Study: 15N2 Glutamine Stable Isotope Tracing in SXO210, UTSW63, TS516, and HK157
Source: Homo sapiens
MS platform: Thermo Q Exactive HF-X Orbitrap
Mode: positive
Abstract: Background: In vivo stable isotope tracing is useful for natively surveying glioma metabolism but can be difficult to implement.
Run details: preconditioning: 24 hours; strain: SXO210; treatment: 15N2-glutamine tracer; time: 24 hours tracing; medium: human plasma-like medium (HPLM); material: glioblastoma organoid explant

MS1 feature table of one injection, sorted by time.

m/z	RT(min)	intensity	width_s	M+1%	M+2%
122.084	7.24	7.0e5	12	-	-
122.077	7.24	2.1e5	7	-	-
233.914	7.24	1.8e5	28	-	-
122.078	7.24	1.4e5	9	-	-
260.905	7.24	1.2e5	12	-	-
122.073	7.24	1.2e5	7	-	-
123.078	7.24	1.2e5	8	-	-
122.088	7.24	1.1e5	14	-	-
322.077	7.24	9.2e4	29	-	-
104.095	7.24	9.2e4	20	-	-
244.932	7.24	7.7e4	16	-	-
159.112	7.24	7.1e4	14	-	-
168.945	7.24	6.8e4	6	-	-
165.113	7.24	5.8e4	37	-	-
101.059	7.24	5.6e4	16	-	-
344.227	7.24	5.5e4	15	-	-
206.066	7.24	5.0e4	18	-	-
127.050	7.26	1.5e5	6	-	-
262.110	7.26	9.4e4	22	-	-
370.294	7.26	8.7e4	32	-	-
77.858	7.26	4.5e4	24	-	-
76.076	7.26	4.1e4	14	-	-
235.912	7.28	1.9e5	33	-	-
209.041	7.28	1.2e5	29	-	-
289.088	7.28	9.7e4	12	-	-
546.397	7.28	9.6e4	13	-	-
154.044	7.28	6.3e4	7	-	-
105.363	7.28	5.8e4	10	-	-
190.143	7.28	5.7e4	8	-	-
120.516	7.28	5.4e4	13	-	-
129.102	7.28	5.3e4	28	-	-
126.074	7.28	5.0e4	16	-	-
158.154	7.28	3.2e4	20	-	-
114.073	7.29	1.3e5	38	-	-
431.084	7.29	8.5e4	17	-	-
213.094	7.29	4.6e4	18	-	-
194.102	7.31	4.2e5	22	-	-
231.022	7.31	8.6e4	28	-	-
386.153	7.31	4.1e4	18	-	-
246.205	7.33	9.3e4	12	-	-
